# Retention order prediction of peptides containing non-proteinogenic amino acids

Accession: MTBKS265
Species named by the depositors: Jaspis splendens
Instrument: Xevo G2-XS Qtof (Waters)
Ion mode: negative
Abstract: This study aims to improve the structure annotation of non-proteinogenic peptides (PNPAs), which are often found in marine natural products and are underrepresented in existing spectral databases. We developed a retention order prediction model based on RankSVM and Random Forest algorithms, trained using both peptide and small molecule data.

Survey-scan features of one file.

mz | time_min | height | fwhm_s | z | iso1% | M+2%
190.925 | 13.49 | 4.2e2 | 1 | - | - | -
125.874 | 13.49 | 3.5e2 | 2 | - | - | -
217.857 | 13.49 | 3.5e2 | 2 | - | - | -
297.832 | 13.49 | 2.9e2 | 3 | - | - | -
187.941 | 13.49 | 2.5e2 | 1 | - | - | -
207.938 | 13.49 | 2.7e2 | 2 | - | - | -
125.872 | 13.52 | 4.0e2 | 2 | - | - | -
297.822 | 13.52 | 3.0e2 | 1 | - | - | -
197.806 | 13.53 | 2.5e2 | 1 | - | - | -
262.860 | 13.53 | 2.5e2 | 1 | - | - | -
352.852 | 13.53 | 4.5e2 | 3 | - | - | -
235.922 | 13.53 | 4.4e2 | 1 | 1 | 25 | -
307.868 | 13.54 | 2.8e2 | 1 | - | - | -
217.863 | 13.54 | 3.4e2 | 1 | - | - | -
352.857 | 13.54 | 4.7e2 | 1 | - | - | -
190.928 | 13.55 | 5.7e2 | 2 | - | - | -
102.957 | 13.55 | 3.5e2 | 1 | - | - | -
352.852 | 13.55 | 3.6e2 | 2 | - | - | -
101.943 | 13.55 | 3.4e2 | 1 | - | - | -
217.867 | 13.55 | 2.9e2 | 1 | - | - | -
352.861 | 13.55 | 3.4e2 | 2 | 1 | 13 | -
116.928 | 13.56 | 5.9e2 | 1 | - | - | -
225.901 | 13.56 | 2.7e2 | 0 | - | - | -
136.905 | 13.56 | 2.9e2 | 1 | - | - | -
145.937 | 13.57 | 4.2e2 | 1 | - | - | -
136.910 | 13.57 | 2.8e2 | 0 | - | - | -
453.800 | 13.58 | 2.6e2 | 1 | - | - | -
101.941 | 13.58 | 3.2e2 | 1 | - | - | -
263.869 | 13.58 | 2.9e2 | 1 | - | - | -
227.898 | 13.58 | 2.5e2 | 1 | - | - | -
116.929 | 13.58 | 3.9e2 | 1 | - | - | -
217.862 | 13.58 | 2.8e2 | 1 | - | - | -
137.009 | 13.59 | 2.4e2 | 2 | - | - | -
217.870 | 13.59 | 2.4e2 | 1 | - | - | -
342.827 | 13.59 | 2.5e2 | 1 | - | - | -
101.939 | 13.59 | 2.9e2 | 1 | - | - | -
297.825 | 13.60 | 3.3e2 | 1 | - | - | -
127.871 | 13.60 | 3.7e2 | 1 | - | - | -
125.873 | 13.60 | 2.9e2 | 2 | - | - | -
205.838 | 13.60 | 2.5e2 | 1 | - | - | -
190.931 | 13.60 | 4.8e2 | 2 | - | - | -
101.942 | 13.60 | 3.1e2 | 1 | - | - | -
101.939 | 13.62 | 3.6e2 | 1 | - | - | -
197.808 | 13.62 | 2.8e2 | 1 | - | - | -
217.862 | 13.62 | 3.8e2 | 1 | - | - | -
157.931 | 13.62 | 2.6e2 | 2 | - | - | -
91.009 | 13.63 | 4.8e2 | 1 | - | - | -
352.865 | 13.63 | 2.5e2 | 1 | - | - | -
125.879 | 13.63 | 2.5e2 | 1 | - | - | -
207.837 | 13.64 | 3.2e2 | 1 | - | - | -
190.929 | 13.64 | 5.1e2 | 1 | - | - | -
352.864 | 13.64 | 3.6e2 | 1 | - | - | -
145.937 | 13.65 | 2.8e2 | 1 | - | - | -
197.805 | 13.65 | 2.8e2 | 2 | - | - | -
116.931 | 13.65 | 5.1e2 | 0 | - | - | -
101.943 | 13.65 | 2.6e2 | 1 | - | - | -
125.874 | 13.65 | 3.2e2 | 1 | - | - | -
215.874 | 13.65 | 2.9e2 | 0 | - | - | -
195.813 | 13.65 | 2.9e2 | 1 | - | - | -
127.872 | 13.66 | 2.8e2 | 1 | - | - | -
101.941 | 13.66 | 3.7e2 | 1 | - | - | -
187.943 | 13.66 | 2.8e2 | 3 | - | - | -
352.856 | 13.66 | 2.7e2 | 2 | - | - | -
205.843 | 13.67 | 3.2e2 | 2 | - | - | -
197.807 | 13.67 | 3.9e2 | 1 | - | - | -
217.863 | 13.67 | 3.0e2 | 1 | - | - | -
116.933 | 13.68 | 2.4e2 | 1 | - | - | -
125.873 | 13.68 | 4.0e2 | 1 | - | - | -
195.813 | 13.68 | 2.8e2 | 2 | - | - | -
101.939 | 13.68 | 2.6e2 | 1 | - | - | -
137.011 | 13.69 | 3.4e2 | 0 | - | - | -
136.909 | 13.69 | 3.5e2 | 1 | - | - | -
352.852 | 13.69 | 3.2e2 | 1 | - | - | -
336.849 | 13.69 | 2.4e2 | 1 | - | - | -
307.852 | 13.71 | 4.4e2 | 1 | - | - | -
190.929 | 13.71 | 5.1e2 | 4 | - | - | -
263.866 | 13.71 | 2.5e2 | 2 | - | - | -
102.955 | 13.72 | 3.2e2 | 1 | - | - | -
116.928 | 13.72 | 3.1e2 | 1 | - | - | -
137.009 | 13.72 | 2.7e2 | 1 | - | - | -
336.857 | 13.72 | 2.5e2 | 1 | - | - | -
136.908 | 13.74 | 2.9e2 | 1 | - | - | -
116.927 | 13.74 | 2.5e2 | 2 | - | - | -
235.931 | 13.75 | 4.3e2 | 2 | - | - | -
145.928 | 13.75 | 4.5e2 | 1 | - | - | -
217.860 | 13.75 | 3.0e2 | 2 | - | - | -
307.858 | 13.75 | 5.6e2 | 2 | - | - | -
116.930 | 13.75 | 2.7e2 | 1 | - | - | -
91.010 | 13.77 | 2.4e2 | 0 | - | - | -
235.930 | 13.77 | 3.4e2 | 1 | - | - | -
190.928 | 13.77 | 5.1e2 | 3 | - | - | -
217.864 | 13.77 | 2.8e2 | 1 | - | - | -
136.907 | 13.78 | 2.5e2 | 1 | - | - | -
145.937 | 13.78 | 3.0e2 | 1 | - | - | -
207.838 | 13.78 | 2.5e2 | 1 | - | - | -
190.930 | 13.78 | 4.8e2 | 1 | - | - | -
91.010 | 13.78 | 2.8e2 | 1 | - | - | -
235.922 | 13.79 | 3.3e2 | 2 | - | - | -
231.936 | 13.79 | 3.4e2 | 1 | - | - | -
217.859 | 13.79 | 2.5e2 | 1 | - | - | -
